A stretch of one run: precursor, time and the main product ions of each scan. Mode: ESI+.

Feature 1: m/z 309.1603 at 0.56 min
| MZ | relative abundance |
| :--- | :--- |
| 300.0684 | 11 |
| 276.0862 | 23 |
| 275.0904 | 97 |
| 274.0476 | 16 |
| 260.0694 | 24 |
| 249.0561 | 9 |
| 242.0560 | 15 |
| 235.0734 | 10 |
| 232.0703 | 13 |
| 231.0665 | 54 |
| 226.0750 | 16 |
| 225.0759 | 65 |
| 220.0338 | 9 |
| 216.0844 | 10 |
| 202.0626 | 11 |
| 182.0548 | 15 |
| 181.0493 | 100 |
| 175.0751 | 10 |
| 171.0238 | 9 |
| 163.0424 | 21 |
| 151.0454 | 13 |
| 129.0269 | 31 |

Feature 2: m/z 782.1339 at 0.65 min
| MZ | relative abundance |
| :--- | :--- |
| 623.0374 | 4 |
| 622.0290 | 23 |
| 161.1089 | 11 |
| 145.0849 | 13 |
| 144.0805 | 100 |

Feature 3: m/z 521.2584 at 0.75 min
| MZ | relative abundance |
| :--- | :--- |
| 521.2590 | 100 |
| 421.1389 | 3 |
| 393.9317 | 4 |
| 241.0436 | 4 |
| 219.0350 | 4 |
| 186.9148 | 3 |
| 178.0601 | 4 |
| 177.0514 | 15 |
| 177.0115 | 4 |
| 145.0208 | 5 |

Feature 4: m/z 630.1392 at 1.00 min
| MZ | relative abundance |
| :--- | :--- |
| 503.0487 | 12 |
| 487.0860 | 7 |
| 485.0391 | 8 |
| 419.0266 | 13 |
| 395.0327 | 25 |
| 377.0175 | 24 |
| 365.0777 | 6 |
| 340.9979 | 6 |
| 331.1005 | 99 |
| 325.0321 | 15 |
| 324.0294 | 14 |
| 305.0515 | 9 |
| 304.0572 | 16 |
| 303.0512 | 100 |
| 221.0337 | 6 |
| 219.0195 | 19 |
| 203.0251 | 7 |
| 201.0135 | 6 |
| 185.0139 | 8 |
| 177.0072 | 8 |
| 143.0010 | 8 |
| 129.0580 | 7 |

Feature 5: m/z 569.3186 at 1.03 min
| MZ | relative abundance |
| :--- | :--- |
| 569.3148 | 100 |
| 441.0873 | 3 |
| 314.8889 | 3 |
| 284.2032 | 3 |
| 269.9783 | 3 |

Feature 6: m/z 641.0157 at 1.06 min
| MZ | relative abundance |
| :--- | :--- |
| 637.9661 | 5 |
| 617.9692 | 5 |
| 603.0283 | 14 |
| 602.0258 | 100 |
| 582.0214 | 17 |
| 562.0114 | 10 |
| 540.0201 | 8 |
| 538.0172 | 6 |
| 533.0132 | 5 |
| 518.0018 | 12 |
| 502.0167 | 4 |
| 476.9825 | 4 |
| 455.9975 | 4 |
| 414.9524 | 4 |
| 393.9593 | 4 |
| 357.9174 | 5 |
| 307.1220 | 5 |
| 280.9772 | 6 |
| 247.9332 | 4 |
| 232.9918 | 5 |
| 201.0672 | 4 |
| 161.0566 | 4 |

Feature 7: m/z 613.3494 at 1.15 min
| MZ | relative abundance |
| :--- | :--- |
| 613.3412 | 100 |
| 558.0330 | 3 |
| 539.9891 | 4 |
| 525.7125 | 3 |
| 421.0789 | 3 |
| 400.1723 | 3 |
| 337.8160 | 3 |
| 305.0552 | 7 |
| 304.8446 | 4 |
| 304.0511 | 9 |
| 303.0532 | 31 |
| 292.1112 | 4 |
| 243.0263 | 3 |
| 158.9639 | 3 |

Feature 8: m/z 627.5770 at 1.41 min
| MZ | relative abundance |
| :--- | :--- |
| 626.0326 | 11 |
| 625.0370 | 56 |
| 624.0370 | 100 |
| 623.0273 | 20 |
| 622.0290 | 76 |
| 542.0102 | 23 |
| 540.0004 | 12 |
| 505.0620 | 8 |
| 487.0517 | 10 |
| 479.0083 | 9 |
| 469.0424 | 9 |
| 457.9853 | 10 |
| 379.0321 | 30 |
| 361.0194 | 30 |
| 343.0038 | 8 |
| 331.9564 | 7 |
| 324.9999 | 13 |
| 287.0585 | 27 |
| 259.0463 | 9 |
| 253.0293 | 10 |
| 219.0155 | 14 |
| 201.0064 | 10 |

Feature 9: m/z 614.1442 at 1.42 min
| MZ | relative abundance |
| :--- | :--- |
| 558.0196 | 10 |
| 524.5019 | 9 |
| 428.0045 | 8 |
| 404.0303 | 10 |
| 403.0370 | 12 |
| 379.0649 | 8 |
| 361.0323 | 12 |
| 339.9251 | 7 |
| 338.7343 | 7 |
| 331.1006 | 100 |
| 309.0376 | 15 |
| 308.0305 | 27 |
| 303.0526 | 15 |
| 287.0571 | 38 |
| 273.1016 | 7 |
| 242.0782 | 7 |
| 219.0141 | 7 |
| 185.0118 | 14 |
| 129.0555 | 7 |
| 110.9773 | 7 |

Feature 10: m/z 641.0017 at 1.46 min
| MZ | relative abundance |
| :--- | :--- |
| 641.0041 | 7 |
| 637.9695 | 8 |
| 621.9837 | 8 |
| 619.9763 | 5 |
| 603.0249 | 15 |
| 602.0251 | 100 |
| 601.9235 | 5 |
| 582.0187 | 14 |
| 542.0074 | 6 |
| 540.0031 | 8 |
| 538.0276 | 5 |
| 537.9941 | 5 |
| 519.0084 | 5 |
| 518.0071 | 5 |
| 455.9818 | 8 |
| 393.9792 | 6 |
| 380.9016 | 5 |
| 371.9386 | 8 |
| 300.9940 | 5 |
| 254.9367 | 5 |

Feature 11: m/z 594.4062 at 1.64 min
| MZ | relative abundance |
| :--- | :--- |
| 592.3805 | 3 |
| 579.4050 | 2 |
| 578.3988 | 9 |
| 577.3932 | 37 |
| 576.3887 | 100 |
| 576.2961 | 5 |
| 575.3780 | 8 |
| 574.3781 | 18 |
| 435.2717 | 3 |
| 287.0560 | 3 |
| 271.2005 | 3 |
| 255.2130 | 3 |
| 254.2067 | 2 |
| 253.1949 | 5 |
| 251.1856 | 2 |
| 173.1348 | 3 |
| 161.1307 | 3 |
| 147.1183 | 5 |
| 140.1055 | 4 |
| 124.1121 | 2 |
| 114.0942 | 3 |
| 112.0757 | 8 |

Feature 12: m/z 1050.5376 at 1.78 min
| MZ | relative abundance |
| :--- | :--- |
| 1034.5232 | 22 |
| 1034.4431 | 4 |
| 1033.5375 | 40 |
| 1032.5312 | 100 |
| 644.0206 | 5 |
| 571.7225 | 4 |
| 543.9759 | 4 |

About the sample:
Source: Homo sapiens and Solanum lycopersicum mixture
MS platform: maXis
Serum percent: 0
Material: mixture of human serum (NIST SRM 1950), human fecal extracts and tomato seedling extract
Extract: 70/30 methanol/water, SPE Oasis HLB
Project: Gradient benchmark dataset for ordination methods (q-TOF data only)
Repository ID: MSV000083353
